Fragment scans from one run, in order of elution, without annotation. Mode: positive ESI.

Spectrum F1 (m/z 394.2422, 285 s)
strong (>30%): 377.4045 376.3259
medium (5-30%): 209.2140 99.0981 364.4289 125.0470 313.2675 139.1538 233.2795
weak (<5%): 359.3269 330.6903 101.0917 295.3352 179.1592

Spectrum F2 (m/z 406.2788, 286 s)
strong (>30%): 343.3496 325.2943 309.3381 388.4525 304.2994
medium (5-30%): 167.1467 225.2143 342.7262 123.0931 155.1353 389.3337 157.0775 171.1675 141.0798

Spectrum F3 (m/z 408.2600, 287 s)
strong (>30%): 390.3833 345.3005 327.2657
medium (5-30%): 123.0816 311.2572 97.1118 278.3238 391.4248 363.3718 157.0924 99.0707 334.2174 139.0409 111.1388

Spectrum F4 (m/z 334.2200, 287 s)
strong (>30%): 317.2676 271.2594 316.3438 289.3183 169.2215
medium (5-30%): 115.1127 204.2417 299.2316 123.0982 109.1377 101.0831 157.1813 141.1580 143.1018

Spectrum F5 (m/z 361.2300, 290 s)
strong (>30%): 343.3146 298.3304 297.3177 329.2592 211.2572 287.2876
medium (5-30%): 255.2933 271.2892 213.2720 229.1525 325.3130 155.1323 269.2942 139.1714

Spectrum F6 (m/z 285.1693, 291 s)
strong (>30%): 253.2923 267.2356
medium (5-30%): 239.2475 240.2139 197.0579 225.1307 123.1496 268.2194 241.2222 211.2700 151.0526 183.2239 243.2561
weak (<5%): 113.1153

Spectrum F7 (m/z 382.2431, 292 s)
strong (>30%): 364.3055 337.2745 365.3160
medium (5-30%): 141.0922 350.3551 123.1012 366.3152 319.3559 308.3553 99.1376 294.3522 322.2806 243.2995 331.1197

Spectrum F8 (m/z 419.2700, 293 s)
strong (>30%): 374.4253 356.3889 401.4214 345.3244 255.2264 338.4022 287.3502 387.4211 402.4543 271.3376
medium (5-30%): 197.2382 269.2239 327.3912 169.2022

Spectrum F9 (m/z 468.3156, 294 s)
strong (>30%): 423.3345 450.5244 387.4083 405.4062
medium (5-30%): 123.1275 410.4590 141.1212 459.5211 155.1736 137.1805 165.1182 157.2030 394.3992 369.3070

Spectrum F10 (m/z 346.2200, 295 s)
strong (>30%): 283.2178 301.1728 329.3126 328.3556
medium (5-30%): 272.2676 183.1260 243.2923 209.1947 109.1302 123.1326 169.1329 314.2457 249.2470 139.1452

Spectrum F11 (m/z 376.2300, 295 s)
strong (>30%): 313.2673 331.2729 358.3369 341.3392 255.1956 295.2182 359.3939 123.1101
medium (5-30%): 279.3090 97.0936 195.2405 273.1647 141.0551 157.0819

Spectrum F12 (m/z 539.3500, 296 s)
strong (>30%): 463.3929 445.3748 215.2072 522.4201 481.4871
medium (5-30%): 181.0865 123.0960 521.5686 409.2233 427.3338 506.3668 157.1351 429.4940 507.5304

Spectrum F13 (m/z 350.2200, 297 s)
strong (>30%): 332.3832 220.2243
medium (5-30%): 123.0138 99.0586 127.1293 269.3017 318.3866 308.3855 229.2260 206.2589 195.2468 171.2042 285.3116 221.2100

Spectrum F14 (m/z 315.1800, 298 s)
strong (>30%): 163.0722
medium (5-30%): 239.1245 177.0878 209.1138 207.0982

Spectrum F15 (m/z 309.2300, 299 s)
strong (>30%): 175.0896 117.0731 233.1968 251.2091 291.2751
medium (5-30%): 193.2119 59.0451 115.0706 175.8764
weak (<5%): 273.2251 263.2726 249.2625 221.1371 179.1588

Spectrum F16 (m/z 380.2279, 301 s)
strong (>30%): 362.3238 335.2945 123.1395
medium (5-30%): 317.2236 345.3826 363.3291 115.0993 97.0764 348.4195 113.1118 111.1511 153.0121 267.3099 320.2231

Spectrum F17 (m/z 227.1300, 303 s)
strong (>30%): 209.1930 169.1556
medium (5-30%): 167.1426 191.2415 127.0825 181.2250 210.1382 195.2199 123.1138 155.0934
weak (<5%): 151.1798 99.0829 199.2427 163.1958

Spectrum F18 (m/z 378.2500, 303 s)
strong (>30%): 97.0646 113.0599 99.0444 123.0798 95.0852 115.0747 99.0799 173.1732 374.0515 371.0100
medium (5-30%): 164.1324 326.1354

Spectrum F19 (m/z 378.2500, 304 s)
strong (>30%): 333.2049 360.3726 343.3442 361.2262 141.0729 123.0873
medium (5-30%): 346.4280 113.0422 265.3107 157.1738 138.9177 185.1288 183.1340 297.3507

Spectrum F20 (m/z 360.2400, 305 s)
strong (>30%): 315.2370 297.2425 343.3494
medium (5-30%): 342.3458 139.0508 325.3601 125.1566 123.1568 247.3083 297.8822 255.1768 279.2856 257.1551 99.1070

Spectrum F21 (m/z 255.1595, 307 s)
strong (>30%): 237.2585 195.2170
medium (5-30%): 123.1410 219.2753 223.2682 238.1850 197.1505 199.2499 113.1084 177.1654 156.1661 209.1938 166.2157 181.2040

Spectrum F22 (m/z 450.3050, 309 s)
strong (>30%): 432.4201 123.1194 387.3660 369.2134 329.2561 405.3472 353.3824 97.0823 181.1682
medium (5-30%): 157.1250 137.1650 99.1143 415.3917 433.2994

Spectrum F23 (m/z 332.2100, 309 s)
strong (>30%): 269.2676 315.3340 287.3341
medium (5-30%): 123.1552 251.2870 131.1345 169.1187 211.2417 255.2733 115.1468 187.1761 167.1026
weak (<5%): 171.1977 151.1310

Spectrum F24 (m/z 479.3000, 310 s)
strong (>30%): 461.4130 421.3661 447.4002 416.4572 403.4095 460.4725
medium (5-30%): 415.4152 462.2423 419.3914 433.4356 434.4669 123.1363 405.4520 397.4191

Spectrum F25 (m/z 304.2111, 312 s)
strong (>30%): 259.2315 286.3575
medium (5-30%): 287.2493 241.2702 269.1689 201.2144 109.0949 272.2210 99.1240 248.2614
weak (<5%): 270.1874 226.0174 137.1081 127.0871

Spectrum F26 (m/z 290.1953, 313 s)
strong (>30%): 171.1648 273.3152
medium (5-30%): 245.2540 169.1602 227.2185 258.2024 172.1886
weak (<5%): 111.0010 212.2331 243.2840 246.2986 259.1167 253.3167 166.8773

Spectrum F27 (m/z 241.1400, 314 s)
strong (>30%): 223.2533
medium (5-30%): 111.1476 195.2487 205.2626 224.1122 181.1995
weak (<5%): 165.1592 163.1830 123.1202 113.1387 164.2081

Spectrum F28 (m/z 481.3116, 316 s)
strong (>30%): 405.3425 423.3571
medium (5-30%): 387.4172 463.5148 157.1391 369.2571 215.1078 123.0971 181.1465 400.4787 229.2668 421.4663 386.7955
weak (<5%): 449.5010

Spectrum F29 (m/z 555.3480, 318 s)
strong (>30%): 479.4554 497.4029 537.5146
medium (5-30%): 461.5113 523.3503 123.1273 215.1714 181.2079 425.3986 157.1602 409.4524 478.8336 495.4829 213.2091

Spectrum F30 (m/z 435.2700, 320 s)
strong (>30%): 143.1175 221.1500 293.1819 233.1503
medium (5-30%): 151.0710 155.1180 98.9831 139.0718 195.0980 336.1849 340.0575 292.8844 109.0993 403.0157

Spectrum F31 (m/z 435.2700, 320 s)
strong (>30%): 281.3198 403.4517 417.4086 293.3435 265.2911 390.3987 371.3942
medium (5-30%): 372.4154 221.1927 400.4731 183.2370 375.4239 143.1479 418.3817

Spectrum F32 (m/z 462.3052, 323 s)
strong (>30%): 445.5208 431.3865 446.3167 400.4393 418.4557 405.4609
medium (5-30%): 433.4177 399.4282 387.3348 401.3584 417.3834 389.3932 342.3737 403.3293

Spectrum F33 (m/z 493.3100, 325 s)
strong (>30%): 475.3824 435.3576 461.5385 476.4140
medium (5-30%): 419.2466 484.1194 285.2969 169.1187 459.5216 429.3297 271.2186 403.4126 405.3227 448.2184

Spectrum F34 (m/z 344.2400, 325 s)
strong (>30%): 299.2541
medium (5-30%): 281.2198 327.2488 326.3521
weak (<5%): 309.2581

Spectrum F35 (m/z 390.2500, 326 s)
strong (>30%): 327.3188 373.3583 345.2641 355.4118
medium (5-30%): 88.0918 123.1391 169.2036 99.1099 167.1748 113.1236 227.2511 358.2543 287.3452 115.1528

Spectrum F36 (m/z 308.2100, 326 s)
strong (>30%): 290.1736
medium (5-30%): 123.0803 180.1125 189.0963 160.1852 248.1235 141.9013 284.8988 109.0644 217.1069 303.1677 118.1146 130.8699 290.1366

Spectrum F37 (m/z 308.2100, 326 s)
strong (>30%): 290.3399 291.3470
medium (5-30%): 273.3363 262.2612 276.3342 154.8790 208.1842 170.1093 164.1155 139.1795 230.2483 235.2273 179.2266 249.0622

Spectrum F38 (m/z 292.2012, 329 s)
strong (>30%): 221.2395 222.2565
medium (5-30%): 274.3196 275.2039
weak (<5%): 115.1352 257.2736 247.2404

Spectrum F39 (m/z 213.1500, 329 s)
strong (>30%): 185.1888 195.2099 153.1716 167.1800
medium (5-30%): 138.1744 155.1660 185.9044 143.0881 139.1779
weak (<5%): 181.2226 110.9068 141.1727 112.1177

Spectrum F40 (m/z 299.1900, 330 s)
strong (>30%): 281.2260 253.2162
medium (5-30%): 263.2554 267.2746 211.2290 171.1833 282.3037
weak (<5%): 239.2432 199.2245 183.2257 257.3083 254.1881 227.1880

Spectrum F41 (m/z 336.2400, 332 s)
strong (>30%): 318.3416 273.2927
medium (5-30%): 319.3586 139.1806 99.0591 304.3590 95.1333 125.1234 97.1308 121.1556 141.1193 113.1418 291.3159 272.2070

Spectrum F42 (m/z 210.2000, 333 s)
strong (>30%): 113.1257 136.1717 164.1369
medium (5-30%): 149.9619 152.1746 114.1376 140.1811 176.0790 132.9786 182.9407 134.0364
weak (<5%): 149.0229 195.0619 148.1944

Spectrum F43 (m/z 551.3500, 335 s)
strong (>30%): 519.5621 533.6376 493.5096 477.3237 495.5193 487.4467 523.9116 475.4460 534.4984 423.4571
medium (5-30%): 439.5229 405.4388 215.2072 345.4154

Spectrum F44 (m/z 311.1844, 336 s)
strong (>30%): 293.2512
medium (5-30%): 253.2559 275.3092 237.1615 251.2037 279.1753 223.1982 137.1133 153.1865 109.0736 181.2340 99.1210 221.2483 151.1594

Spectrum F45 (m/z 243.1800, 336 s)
strong (>30%): 123.1511 225.2638 207.1893
medium (5-30%): 170.1985 130.1005 197.2352 226.2563 201.2442 155.1815 185.1548 215.2307
weak (<5%): 211.2338 154.1433 187.2012

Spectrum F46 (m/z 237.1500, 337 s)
strong (>30%): 219.2205 179.2230 195.1753
medium (5-30%): 177.2002 219.8832 191.1869 123.1452 201.1972 161.2041 109.1405 181.2184
weak (<5%): 139.0751 159.1814 209.1909

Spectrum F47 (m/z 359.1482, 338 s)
strong (>30%): 251.1550 267.1702 341.2183 249.1643
medium (5-30%): 127.0581 91.1156 145.0777 97.0565 251.8818 219.1938 231.1323 105.0475 201.1444
weak (<5%): 123.0851

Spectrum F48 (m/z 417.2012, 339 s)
strong (>30%): 399.3531 353.3417 371.3212 329.3701 400.3109 385.3024 372.4166 354.3751
medium (5-30%): 398.4644 370.4347 255.2772 382.4612 359.4099 381.3979

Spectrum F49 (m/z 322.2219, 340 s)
strong (>30%): 304.2929 277.3039
medium (5-30%): 303.1241 305.2536 264.3047 290.3143 263.2274 159.1271 237.2617 221.1826 153.1768 251.2293 175.9818 143.1540

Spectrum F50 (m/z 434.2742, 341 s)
strong (>30%): 416.4599 389.3683 371.3925 417.4499 399.3550 402.4229 390.3690
medium (5-30%): 357.2470 155.1225 211.2160 181.2257 353.3268 313.3599 359.4090

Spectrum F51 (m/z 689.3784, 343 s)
strong (>30%): 657.4512 672.6105 671.5907 615.3602
medium (5-30%): 643.7372 625.5180 356.4060 629.6749 561.4272 645.1949 631.4583 557.5028 483.4693 670.9006

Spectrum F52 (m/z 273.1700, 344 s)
strong (>30%): 256.2423 255.2319
medium (5-30%): 171.2057 215.1165 227.2473 241.2508 231.1445 237.2905 213.2028 183.2345
weak (<5%): 229.2606 245.3047 189.2346 140.1685

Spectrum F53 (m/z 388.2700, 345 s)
strong (>30%): 325.3517 371.3845 343.3381
medium (5-30%): 370.4370 353.3538 225.2716 285.3021 307.2896 167.1845 113.1275 123.1125 157.0994 207.2127 137.1339

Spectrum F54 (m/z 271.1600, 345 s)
strong (>30%): 211.2587 253.2628 169.1178
medium (5-30%): 151.1446 99.1147 123.1591
weak (<5%): 197.2321 239.2447 169.8141 235.2868 171.1177 195.2148 113.1539 125.1622

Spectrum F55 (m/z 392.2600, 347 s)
strong (>30%): 329.3065 374.3597 375.3145 113.1108
medium (5-30%): 123.0843 99.1119 97.0654 111.1106 347.3786 157.1170 357.3756 292.3286 109.1174 318.3758

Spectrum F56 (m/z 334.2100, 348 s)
strong (>30%): 316.3750 289.2019 317.3282 169.1694 187.1103 113.0641 251.2445 171.2089
medium (5-30%): 115.1537 101.0725 149.1683 167.1496 109.0665 215.2528

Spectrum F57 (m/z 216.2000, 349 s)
strong (>30%): 198.2265 199.2234 181.1807
medium (5-30%): 163.1725
weak (<5%): 189.1605 188.1784

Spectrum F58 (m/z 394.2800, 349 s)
strong (>30%): 377.3857 376.4056
medium (5-30%): 99.0950 331.3488 123.0975 97.1028 139.1855 292.3325 125.1335 157.1941 143.1738 171.2024 101.1208 137.1745

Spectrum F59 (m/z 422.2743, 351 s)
strong (>30%): 377.4308 376.3997
medium (5-30%): 378.2552 123.1252
weak (<5%): 390.4164 387.3991 359.3987 99.0910 125.1366 113.1245 127.1513 362.4478 341.2766 405.4124

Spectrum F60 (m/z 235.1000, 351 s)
strong (>30%): 217.0852
medium (5-30%): 193.1581 177.1269 217.1581 189.0906 149.0592 179.0697 217.1234 189.1275 193.0853 161.0592 135.0800 161.1320 137.0957

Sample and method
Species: Homo sapiens
Mass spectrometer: LTQ Orbitrap Velos
Treatment: icMERS-CoV infection
Material: primary human airway epithelial cells
Time: 12 h
Method: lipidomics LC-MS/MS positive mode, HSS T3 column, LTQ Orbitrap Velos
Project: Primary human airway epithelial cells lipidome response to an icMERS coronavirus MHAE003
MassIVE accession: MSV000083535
